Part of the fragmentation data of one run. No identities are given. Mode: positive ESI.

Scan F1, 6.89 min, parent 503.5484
(141.0548;58)
(166.0729;58)
(187.1621;59)
(216.0972;64)
(241.1177;60)
(262.2334;58)
(331.1401;72)
(348.2276;60)
(401.2796;65)
(412.2547;60)
(433.1902;67)
(438.1986;100)
(490.1998;64)
(495.8592;68)

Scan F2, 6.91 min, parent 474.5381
(112.0134;83)
(141.0477;79)
(199.0893;83)
(215.0870;83)
(248.9507;86)
(306.1756;76)
(366.3730;86)
(411.1901;100)
(441.9388;76)
(452.1657;84)
(460.3896;78)
(472.2914;90)
(472.3977;79)
(472.9662;94)

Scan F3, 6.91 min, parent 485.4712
(96.0788;83)
(133.0865;78)
(136.9311;75)
(144.1054;87)
(199.0416;90)
(292.2512;100)
(331.1908;85)
(375.2388;82)
(381.4116;82)
(396.3247;88)
(409.3712;82)
(422.1606;83)
(447.1491;78)
(482.4014;98)

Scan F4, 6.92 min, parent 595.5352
(115.0876;100)
(131.0924;95)
(140.0782;84)
(173.1336;87)
(297.1184;85)
(328.7511;77)
(393.3121;79)
(393.8924;82)
(418.1822;93)
(449.2848;95)
(484.2400;84)
(501.1858;82)
(541.2441;79)
(562.4913;77)

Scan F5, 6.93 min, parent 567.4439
(393.2026;5)
(407.2212;9)
(421.2370;45)
(422.2405;22)
(435.2540;5)
(465.2253;13)
(476.2560;6)
(479.2443;35)
(480.2437;11)
(494.2663;48)
(495.2678;16)
(538.2560;8)
(565.2785;6)
(565.3706;100)

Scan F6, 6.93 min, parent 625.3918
(288.9220;26)
(448.2260;25)
(479.2069;35)
(493.1861;48)
(494.1855;25)
(505.2229;22)
(538.2237;100)
(539.2279;42)
(547.2376;21)
(565.2050;27)
(565.2393;19)
(566.2124;21)
(623.3717;59)
(625.3864;20)

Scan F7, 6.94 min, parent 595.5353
(211.0666;75)
(278.0000;69)
(294.9236;76)
(340.1140;78)
(345.2485;70)
(412.2503;66)
(424.2213;81)
(441.0270;100)
(469.2475;82)
(495.8677;78)
(510.1742;66)
(530.3325;81)
(551.1944;73)
(592.3614;73)

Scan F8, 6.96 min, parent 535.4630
(197.0785;28)
(227.2227;38)
(301.1237;48)
(419.2276;27)
(420.2126;24)
(421.2343;52)
(434.2491;65)
(435.2537;96)
(436.2570;25)
(451.2402;29)
(453.3465;25)
(463.2859;27)
(484.5067;24)
(507.2737;100)

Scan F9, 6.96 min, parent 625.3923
(220.9353;40)
(479.2083;37)
(480.2136;68)
(493.1900;59)
(495.1959;34)
(503.2067;59)
(520.2465;45)
(538.2203;98)
(539.2233;47)
(548.2374;56)
(565.2037;48)
(565.2454;35)
(590.2712;51)
(623.3732;100)

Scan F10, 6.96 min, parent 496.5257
(135.0030;11)
(147.0485;13)
(213.0600;12)
(320.1211;12)
(335.2038;12)
(359.2003;14)
(381.4151;12)
(393.3309;32)
(394.3289;12)
(409.3289;100)
(410.3383;33)
(422.7064;12)
(493.2987;14)
(494.5665;15)

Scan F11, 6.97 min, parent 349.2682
(214.0195;35)
(218.9259;39)
(220.1671;35)
(222.0636;35)
(223.0996;48)
(226.1801;37)
(260.1173;35)
(270.3146;100)
(282.1155;35)
(290.1492;48)
(315.2625;38)
(333.2860;98)
(334.2737;50)
(335.1237;35)

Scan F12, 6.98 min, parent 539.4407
(405.2025;19)
(406.2158;21)
(420.2309;17)
(421.2355;38)
(422.2404;19)
(434.2436;45)
(435.2519;62)
(436.2571;28)
(451.2528;24)
(493.2661;15)
(494.2598;20)
(507.2735;100)
(508.2756;50)
(537.3331;17)

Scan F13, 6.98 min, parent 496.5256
(140.0663;30)
(145.1030;34)
(157.0998;30)
(158.9607;29)
(177.1146;29)
(295.2792;30)
(393.3356;43)
(409.3261;100)
(409.9347;32)
(410.3317;83)
(487.3752;31)
(489.7501;33)
(493.2951;53)
(494.5641;51)

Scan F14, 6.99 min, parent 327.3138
(119.0868;49)
(138.0532;38)
(157.1397;38)
(192.9382;37)
(216.0941;37)
(218.1111;49)
(223.1144;61)
(249.0352;41)
(249.1106;37)
(259.1115;82)
(286.3128;100)
(290.1526;39)
(305.1456;39)
(325.2364;37)

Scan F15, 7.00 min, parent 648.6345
(261.2264;67)
(268.0975;58)
(327.2306;60)
(329.2154;62)
(348.2805;54)
(349.2156;58)
(363.1616;68)
(395.7383;56)
(551.3018;54)
(582.7589;54)
(596.4265;60)
(615.3721;62)
(633.4474;55)
(646.2614;100)

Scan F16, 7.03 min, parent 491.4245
(257.1323;91)
(293.1773;81)
(323.2369;84)
(374.1838;99)
(379.1750;100)
(387.7721;75)
(422.3103;85)
(425.6784;84)
(439.6957;90)
(465.9438;83)
(470.3436;77)
(482.3944;94)
(488.3592;87)
(489.4021;97)

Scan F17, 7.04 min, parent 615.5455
(146.0587;34)
(248.1478;30)
(315.1570;36)
(372.2157;32)
(379.2427;32)
(383.2513;32)
(412.1984;34)
(459.4981;34)
(467.8097;34)
(488.2901;32)
(510.2783;31)
(612.4025;100)
(612.8957;39)
(613.4283;40)

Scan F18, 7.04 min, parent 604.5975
(260.2365;49)
(275.2026;49)
(401.8022;56)
(405.3236;53)
(409.1179;66)
(410.2214;51)
(447.2583;75)
(452.3268;58)
(464.8707;48)
(479.6713;51)
(487.2135;48)
(587.4136;100)
(601.3387;59)
(602.3801;82)

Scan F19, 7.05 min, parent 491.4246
(66.0843;20)
(97.0290;17)
(143.0850;18)
(178.0083;17)
(281.1977;18)
(288.9219;17)
(298.1140;17)
(335.6999;22)
(419.1718;22)
(447.3135;19)
(455.1826;17)
(464.8493;18)
(489.3167;28)
(489.4031;100)

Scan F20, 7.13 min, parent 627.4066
(453.1943;43)
(454.1994;30)
(468.2126;30)
(494.1935;40)
(495.1921;52)
(495.2341;43)
(523.2343;63)
(540.2405;100)
(541.2287;34)
(549.2078;32)
(567.2175;50)
(624.0046;33)
(624.5029;33)
(625.2654;82)

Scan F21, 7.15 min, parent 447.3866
(178.1517;46)
(189.0451;46)
(197.0722;75)
(335.1543;63)
(394.2560;59)
(399.8143;50)
(410.3583;48)
(416.2682;58)
(424.1809;70)
(429.4012;50)
(429.6734;59)
(444.2048;50)
(445.2750;100)
(445.7998;70)

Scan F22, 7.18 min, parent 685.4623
(158.9911;55)
(163.1043;43)
(203.0478;44)
(355.2263;67)
(447.4019;47)
(552.2367;90)
(554.2526;47)
(557.1531;91)
(633.8090;43)
(639.2419;100)
(640.2553;52)
(683.2563;72)
(683.2912;71)
(683.4148;67)

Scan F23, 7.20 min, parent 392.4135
(255.0976;85)
(292.1290;80)
(321.1726;85)
(330.1093;88)
(336.1959;79)
(350.8839;76)
(352.1896;79)
(367.0172;82)
(372.3513;100)
(379.7273;79)
(385.3389;79)
(387.3491;95)
(389.7650;85)
(390.2695;91)

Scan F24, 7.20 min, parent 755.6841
(302.1505;83)
(323.1618;68)
(329.1447;74)
(374.1222;68)
(392.3068;78)
(409.0213;83)
(495.3723;72)
(507.3566;69)
(621.7150;78)
(649.2197;74)
(682.0507;77)
(721.4464;80)
(752.4761;100)
(753.2076;69)

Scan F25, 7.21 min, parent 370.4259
(94.0709;43)
(106.0866;100)
(191.0585;43)
(250.1138;52)
(251.1816;44)
(268.2576;42)
(269.1871;53)
(283.0827;53)
(307.2107;52)
(309.2788;80)
(352.9929;58)
(356.9365;54)
(362.3361;59)
(362.9992;64)

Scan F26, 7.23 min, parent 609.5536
(119.0857;52)
(135.0066;56)
(156.0320;59)
(160.1196;54)
(199.0923;100)
(285.1285;58)
(296.1899;52)
(327.2308;63)
(347.2113;59)
(355.2470;58)
(529.2603;52)
(533.2255;63)
(561.2232;77)
(565.2369;52)

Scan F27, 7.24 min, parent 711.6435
(105.0679;75)
(134.9963;85)
(219.1383;85)
(318.1382;79)
(345.2380;77)
(362.9272;92)
(408.2331;84)
(420.2970;72)
(458.1387;74)
(605.6860;92)
(635.2878;82)
(708.4878;100)
(709.2887;89)
(709.4739;89)

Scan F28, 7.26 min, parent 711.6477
(141.0952;90)
(199.1373;55)
(346.9631;62)
(372.1623;50)
(399.2221;51)
(443.8614;51)
(446.8426;50)
(566.2689;85)
(567.3537;74)
(586.5031;72)
(708.4860;66)
(709.3344;100)
(709.4424;86)
(709.4843;76)

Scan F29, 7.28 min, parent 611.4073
(487.2115;20)
(488.1836;24)
(501.1964;20)
(502.2042;22)
(505.2199;39)
(506.2266;22)
(524.2406;23)
(533.2181;62)
(534.2197;31)
(552.2308;21)
(561.2180;35)
(579.2089;26)
(593.2353;45)
(609.3992;100)

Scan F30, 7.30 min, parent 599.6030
(147.1138;68)
(185.1099;65)
(285.1753;70)
(285.2425;70)
(303.1680;72)
(451.2415;65)
(452.2801;83)
(479.6842;100)
(519.8466;85)
(533.3983;75)
(544.2148;68)
(593.5182;69)
(596.3821;79)
(596.8305;90)

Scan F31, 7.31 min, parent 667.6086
(145.1080;44)
(223.1176;40)
(273.2469;41)
(327.2377;41)
(539.2857;48)
(569.8060;46)
(582.2424;100)
(583.2503;96)
(599.4517;90)
(651.1880;43)
(651.2336;43)
(664.4719;53)
(664.8460;42)
(665.3181;49)

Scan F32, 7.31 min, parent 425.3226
(189.1080;83)
(220.9297;67)
(243.1053;86)
(289.1235;66)
(303.1265;81)
(312.0526;70)
(329.2384;100)
(380.1964;67)
(390.1263;67)
(392.2830;64)
(407.2966;67)
(407.3288;73)
(413.2937;74)
(423.4353;77)

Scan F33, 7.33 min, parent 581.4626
(407.2204;26)
(421.2374;68)
(422.2406;35)
(435.2521;19)
(465.2228;22)
(480.2524;24)
(493.2602;30)
(494.2661;64)
(495.2704;27)
(496.2722;20)
(508.2807;19)
(553.2808;100)
(554.2870;26)
(579.3823;65)

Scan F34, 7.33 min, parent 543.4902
(124.0123;49)
(140.0688;50)
(274.1752;44)
(281.1023;48)
(306.7434;43)
(313.1537;44)
(381.1281;44)
(409.1539;69)
(429.2878;45)
(435.2634;45)
(479.4837;45)
(501.9880;46)
(536.4864;53)
(541.3203;100)

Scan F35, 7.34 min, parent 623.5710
(182.0582;44)
(189.0040;42)
(195.8349;43)
(267.1626;39)
(286.1506;40)
(337.2034;41)
(540.2338;66)
(566.2635;40)
(576.3552;43)
(589.2184;44)
(604.3445;42)
(605.2205;44)
(620.4362;100)
(621.4672;55)

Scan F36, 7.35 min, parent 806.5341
(281.1010;74)
(343.2120;38)
(367.1348;86)
(368.1364;51)
(385.1475;75)
(453.1748;38)
(539.2065;100)
(625.2386;49)
(668.2634;86)
(711.7623;49)
(729.2761;37)
(763.7992;46)
(803.2968;43)
(803.8284;37)

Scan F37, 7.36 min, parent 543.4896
(128.0712;42)
(174.0855;42)
(193.1939;97)
(194.2068;43)
(211.2039;53)
(212.2220;53)
(273.1806;100)
(274.1833;45)
(317.2058;59)
(341.2055;46)
(356.1817;41)
(409.1585;42)
(428.7382;40)
(541.3290;49)

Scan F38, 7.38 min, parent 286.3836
(130.1602;26)
(145.1009;29)
(154.0007;27)
(189.0890;28)
(193.2000;23)
(195.0506;23)
(238.1181;26)
(253.7742;31)
(257.0750;28)
(267.1602;32)
(283.0962;26)
(283.2066;24)
(284.2861;25)
(284.3315;100)

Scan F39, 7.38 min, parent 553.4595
(286.1340;19)
(343.2925;16)
(417.4099;16)
(421.2337;57)
(434.2516;55)
(435.2545;67)
(436.2550;39)
(477.2309;22)
(479.2382;24)
(494.2701;30)
(507.2764;77)
(508.2773;51)
(551.2659;100)
(551.3492;16)

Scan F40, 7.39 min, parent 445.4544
(162.0540;46)
(220.8944;46)
(227.1541;42)
(230.0361;43)
(241.0840;42)
(267.1345;46)
(268.1306;45)
(322.2469;42)
(355.1721;46)
(380.6779;51)
(391.2790;55)
(421.1500;45)
(424.4189;81)
(443.3316;100)

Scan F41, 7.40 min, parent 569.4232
(395.2213;16)
(423.2183;50)
(424.2194;22)
(453.2281;10)
(468.2490;13)
(478.2367;9)
(481.2224;20)
(496.2462;45)
(497.2475;13)
(509.2545;13)
(540.2371;11)
(541.2796;33)
(542.2829;15)
(567.2950;100)

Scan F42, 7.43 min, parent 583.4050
(493.2599;5)
(494.2667;5)
(539.2275;12)
(540.2316;10)
(541.2360;8)
(551.2243;5)
(565.2462;6)
(568.2321;19)
(569.2336;5)
(580.3019;4)
(580.3889;11)
(581.3118;100)
(581.3784;8)

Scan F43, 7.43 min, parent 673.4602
(499.2353;75)
(514.2645;63)
(540.2365;60)
(541.2748;44)
(555.2528;44)
(569.2808;42)
(585.2715;54)
(586.2707;76)
(587.2731;77)
(595.2536;42)
(609.2290;44)
(613.2650;100)
(614.2702;56)
(629.3005;44)

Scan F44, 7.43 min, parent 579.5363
(392.1887;20)
(421.2401;27)
(495.2362;39)
(501.3730;21)
(536.2759;20)
(539.2266;85)
(540.2451;45)
(551.2330;19)
(554.2584;26)
(565.2379;44)
(566.2391;26)
(568.2294;100)
(569.2294;28)
(577.4030;21)

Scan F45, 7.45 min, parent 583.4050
(494.2624;9)
(539.2277;28)
(540.2368;21)
(553.2811;10)
(554.2498;11)
(555.2589;12)
(565.2446;17)
(568.2331;26)
(569.2281;14)
(579.3812;13)
(580.2969;14)
(580.3859;25)
(581.3104;100)
(581.3888;16)

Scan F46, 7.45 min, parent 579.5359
(421.2353;52)
(484.7271;21)
(493.2745;25)
(494.2662;41)
(495.2351;23)
(501.3769;27)
(539.2286;47)
(540.2388;44)
(548.7228;21)
(551.2386;28)
(553.2778;26)
(565.2479;22)
(568.2321;100)
(577.4144;28)

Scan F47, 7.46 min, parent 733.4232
(413.7233;27)
(503.2111;30)
(517.2197;28)
(525.2495;38)
(526.2490;32)
(533.3625;27)
(553.2447;100)
(554.2408;35)
(555.2005;27)
(555.2573;49)
(567.2584;81)
(568.2601;35)
(595.2504;26)
(612.2548;33)

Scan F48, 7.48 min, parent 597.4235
(331.2169;10)
(461.1782;9)
(465.2290;14)
(479.2505;14)
(503.2432;34)
(504.2468;23)
(521.2546;26)
(522.2573;11)
(553.2808;100)
(554.2828;61)
(555.2864;10)
(595.3151;9)
(595.3832;18)
(597.4283;9)

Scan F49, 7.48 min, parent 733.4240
(504.2071;14)
(524.2364;20)
(525.2437;33)
(526.2528;29)
(551.2354;15)
(553.2464;100)
(554.2495;28)
(563.2186;15)
(567.2582;52)
(568.2661;12)
(601.3316;12)
(611.2547;21)
(642.1957;14)
(659.1944;14)

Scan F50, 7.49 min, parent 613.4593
(307.2007;45)
(316.8694;48)
(439.2162;100)
(440.2223;54)
(479.2059;52)
(483.2147;65)
(494.2298;51)
(495.2374;47)
(498.2247;46)
(511.2346;45)
(512.2433;43)
(540.2738;75)
(585.2858;68)
(611.3973;49)

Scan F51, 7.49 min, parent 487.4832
(114.0911;75)
(173.1340;75)
(220.9390;86)
(241.0564;84)
(265.1516;86)
(275.2740;81)
(301.2179;72)
(315.7795;100)
(343.2007;75)
(374.3268;86)
(388.2822;79)
(429.2206;96)
(485.2949;91)
(485.9239;82)

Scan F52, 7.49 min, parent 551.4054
(112.0410;41)
(211.2002;43)
(235.1308;43)
(243.1027;46)
(342.2541;41)
(416.2405;45)
(460.4334;57)
(461.2337;100)
(463.2076;98)
(506.2509;47)
(507.2804;48)
(523.2694;77)
(529.2213;43)
(548.3420;49)

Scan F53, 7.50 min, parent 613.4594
(307.1623;39)
(331.2219;100)
(439.2090;68)
(440.2271;74)
(446.3889;49)
(494.2355;90)
(495.2313;44)
(525.2578;45)
(540.2690;46)
(541.2697;47)
(542.2792;48)
(611.0212;37)
(611.2604;45)
(611.5673;39)

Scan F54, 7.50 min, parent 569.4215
(255.1106;28)
(360.2149;25)
(364.9584;26)
(409.2000;36)
(421.2407;47)
(423.2210;31)
(424.2171;29)
(481.2276;25)
(494.2694;33)
(496.2397;51)
(541.2801;29)
(566.3720;28)
(567.2959;100)
(567.3430;25)

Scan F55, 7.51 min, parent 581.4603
(194.1266;11)
(278.1169;13)
(309.2502;11)
(398.3165;11)
(407.2251;10)
(436.2553;14)
(441.9313;13)
(462.9258;11)
(466.9071;11)
(493.2724;11)
(494.2688;14)
(501.3795;17)
(553.2770;12)
(579.3856;100)

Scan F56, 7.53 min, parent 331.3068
(104.9905;35)
(141.1307;34)
(158.1243;31)
(210.0998;34)
(234.2279;34)
(250.1014;34)
(252.2488;32)
(266.1221;34)
(272.1400;37)
(274.1195;33)
(287.3167;35)
(310.2209;36)
(317.2199;35)
(329.2454;100)

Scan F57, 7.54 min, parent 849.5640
(155.0714;34)
(195.0618;35)
(281.0986;42)
(367.1381;39)
(471.1848;43)
(557.2183;47)
(625.2461;51)
(711.2862;43)
(712.2919;37)
(720.2961;44)
(763.2962;43)
(798.3172;42)
(807.3247;35)
(846.8255;100)

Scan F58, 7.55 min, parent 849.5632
(155.0667;100)
(281.1036;77)
(367.1344;98)
(385.1434;75)
(453.1742;86)
(471.1782;79)
(491.1594;76)
(539.2080;87)
(573.1882;91)
(642.2104;70)
(668.2606;80)
(754.2943;95)
(806.3094;71)
(847.3372;98)

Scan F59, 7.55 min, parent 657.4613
(507.2358;30)
(523.2346;26)
(551.2273;41)
(566.2506;26)
(567.2612;59)
(568.2521;29)
(569.2641;24)
(580.2662;33)
(599.2814;25)
(607.2523;28)
(608.2532;30)
(639.2783;25)
(654.2620;100)
(655.2646;44)

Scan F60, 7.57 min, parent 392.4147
(250.1767;8)
(262.1778;100)
(263.1802;14)
(374.3020;12)

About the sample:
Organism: Cyanobacteria
MS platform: maXis
Preparation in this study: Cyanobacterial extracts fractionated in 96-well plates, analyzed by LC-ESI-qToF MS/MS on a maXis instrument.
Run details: method: LC-ESI-qToF MS/MS, maXis
Data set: Cyanobacteria
